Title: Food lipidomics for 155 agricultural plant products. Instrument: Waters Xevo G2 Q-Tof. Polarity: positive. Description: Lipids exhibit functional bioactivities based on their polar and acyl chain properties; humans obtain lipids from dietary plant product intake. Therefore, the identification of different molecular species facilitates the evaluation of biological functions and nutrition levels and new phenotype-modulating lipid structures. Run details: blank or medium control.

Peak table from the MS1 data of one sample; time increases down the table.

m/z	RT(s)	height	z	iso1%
301.229	328	2.5e2	-	-
207.164	328	2.3e2	-	-
427.385	328	3.9e2	-	-
125.105	328	3.8e2	-	-
219.168	328	3.5e2	-	-
413.274	328	2.4e2	-	-
129.108	328	5.0e2	-	-
577.501	328	2.6e2	-	-
128.105	329	5.9e2	-	-
207.158	329	4.4e2	-	-
301.211	329	4.3e2	-	-
690.515	329	2.0e2	-	-
198.161	329	3.8e2	-	-
371.313	330	2.2e2	-	-
156.116	330	2.0e2	-	-
167.034	330	4.5e2	-	-
137.106	330	2.3e2	-	-
205.068	330	2.0e2	-	-
139.123	330	4.6e2	-	-
209.085	330	3.0e2	-	-
151.095	330	2.6e2	-	-
392.293	330	5.1e2	-	-
158.156	330	2.0e2	-	-
155.109	331	5.3e2	-	-
566.558	331	5.0e2	-	-
125.104	331	3.2e2	-	-
427.377	331	6.5e2	-	-
190.952	331	5.5e2	-	-
129.103	331	4.0e2	-	-
142.121	331	2.8e2	-	-
207.156	331	5.8e2	-	-
183.147	331	5.4e2	-	-
392.286	332	4.1e2	-	-
187.129	332	3.1e2	-	-
111.092	332	2.2e2	-	-
205.080	332	3.0e2	-	-
301.216	332	5.5e2	-	-
413.266	332	2.6e2	-	-
209.082	332	2.4e2	-	-
169.139	333	6.5e2	-	-
199.171	333	3.8e2	-	-
129.099	333	3.8e2	-	-
155.122	334	3.8e2	-	-
191.073	334	2.2e2	-	-
156.141	334	3.7e2	-	-
209.077	334	3.9e2	-	-
139.125	334	3.0e2	-	-
129.106	334	2.9e2	-	-
155.119	335	4.1e2	-	-
338.347	335	3.6e2	-	-
328.321	335	2.4e2	-	-
219.176	335	2.4e2	-	-
151.121	335	2.8e2	-	-
338.339	335	3.3e2	-	-
171.138	336	2.6e2	-	-
165.139	336	2.7e2	-	-
137.105	336	2.6e2	-	-
301.210	336	5.1e2	1	33
450.353	336	4.1e2	-	-
279.090	336	3.5e2	-	-
139.117	336	4.0e2	-	-
128.107	337	3.0e2	-	-
199.166	337	2.4e2	-	-
198.157	337	2.3e2	-	-
251.190	337	3.0e2	-	-
158.153	337	2.3e2	-	-
649.643	337	2.0e2	-	-
209.090	337	2.7e2	-	-
139.122	338	5.5e2	-	-
680.664	338	2.2e2	-	-
226.181	338	2.2e2	-	-
740.716	338	2.4e2	-	-
371.315	338	2.5e2	-	-
156.137	338	2.2e2	-	-
595.606	339	5.5e2	-	-
167.033	339	4.7e2	-	-
638.653	339	3.6e2	-	-
726.720	339	3.4e2	-	-
251.125	339	2.2e2	-	-
155.117	339	4.8e2	-	-
183.151	339	3.7e2	-	-
128.110	339	3.3e2	-	-
653.664	339	2.6e2	-	-
207.159	339	4.2e2	-	-
195.122	340	2.3e2	-	-
301.222	340	5.0e2	-	-
740.732	340	2.0e2	-	-
427.381	340	4.7e2	-	-
403.239	340	4.1e2	-	-
199.182	340	2.8e2	-	-
142.125	340	2.7e2	-	-
714.506	340	2.4e2	-	-
151.128	341	3.0e2	-	-
207.149	341	3.1e2	-	-
285.223	341	1.9e2	-	-
156.140	341	2.7e2	-	-
128.112	341	2.1e2	-	-
279.157	341	6.0e2	-	-
129.101	341	4.7e2	-	-
248.167	342	3.3e2	-	-
301.219	342	4.2e2	-	-
128.108	342	2.8e2	-	-
188.944	342	3.8e2	-	-
219.172	342	2.6e2	-	-
338.340	343	5.7e2	-	-
391.260	343	3.9e2	-	-
207.163	343	3.5e2	-	-
251.130	343	2.9e2	-	-
169.130	343	6.1e2	-	-
129.108	343	2.8e2	-	-
217.105	344	4.1e2	-	-
392.285	344	3.4e2	-	-
301.212	344	4.8e2	-	-
199.169	344	3.1e2	-	-
198.163	344	3.2e2	-	-
207.166	345	4.8e2	-	-
450.359	345	2.8e2	-	-
427.374	345	6.4e2	-	-
428.381	345	3.3e2	-	-
209.083	346	5.3e2	-	-
301.218	346	3.9e2	-	-
207.154	346	3.4e2	-	-
887.568	346	2.6e2	1	56
279.169	346	3.4e2	-	-
199.140	346	2.2e2	-	-
284.228	346	2.0e2	-	-
392.279	347	6.6e2	-	-
125.106	347	5.3e2	-	-
403.219	347	2.4e2	-	-
155.114	348	4.0e2	-	-
111.093	348	2.1e2	-	-
279.161	348	5.8e2	-	-
142.124	348	3.4e2	-	-
167.036	348	3.8e2	-	-
129.105	348	3.3e2	-	-
237.124	348	3.0e2	-	-
888.573	348	2.6e2	-	-
188.205	348	2.6e2	-	-
413.272	348	2.3e2	-	-
392.286	349	6.4e2	-	-
158.155	349	2.5e2	-	-
393.287	349	3.7e2	-	-
309.228	349	3.2e2	-	-
129.102	349	5.0e2	-	-
199.166	349	4.0e2	-	-
151.101	349	2.6e2	-	-
428.387	349	2.0e2	-	-
392.282	350	4.5e2	-	-
198.161	350	2.1e2	-	-
338.343	350	3.8e2	-	-
371.311	350	2.5e2	-	-
213.189	350	2.1e2	-	-
207.179	350	2.3e2	-	-
128.108	350	4.8e2	-	-
887.582	351	3.2e2	-	-
450.353	351	2.8e2	-	-
427.365	351	4.7e2	-	-
207.162	351	3.7e2	-	-
692.657	351	2.1e2	-	-
217.107	351	2.6e2	-	-
302.220	352	2.1e2	-	-
155.117	352	3.0e2	-	-
183.149	353	2.9e2	-	-
167.034	353	5.5e2	-	-
137.110	353	4.9e2	-	-
279.155	353	3.6e2	-	-
762.224	353	2.2e2	-	-
114.092	353	2.5e2	-	-
301.212	354	3.8e2	-	-
128.112	354	2.5e2	-	-
521.304	354	2.7e2	-	-
111.093	354	2.2e2	-	-
217.108	354	3.1e2	-	-
427.383	355	6.2e2	-	-
207.161	355	4.1e2	-	-
188.200	356	2.1e2	-	-
199.171	356	4.4e2	-	-
594.588	356	2.5e2	-	-
436.343	356	2.1e2	-	-
219.177	356	3.7e2	-	-
151.122	356	2.6e2	-	-
139.122	356	3.4e2	-	-
327.070	357	2.6e2	-	-
137.110	357	2.2e2	-	-
198.157	357	2.4e2	-	-
392.287	357	5.6e2	-	-
419.314	357	2.3e2	-	-
285.215	358	2.2e2	-	-
428.377	358	3.3e2	-	-
156.138	358	2.4e2	-	-
301.216	358	4.5e2	-	-
183.152	359	4.3e2	-	-
155.116	359	2.7e2	-	-
207.160	359	4.7e2	-	-
169.127	359	4.0e2	-	-
153.126	359	2.7e2	-	-
139.128	359	4.4e2	-	-
427.373	360	5.1e2	-	-
517.298	360	4.9e2	-	-
129.064	360	5.4e2	-	-
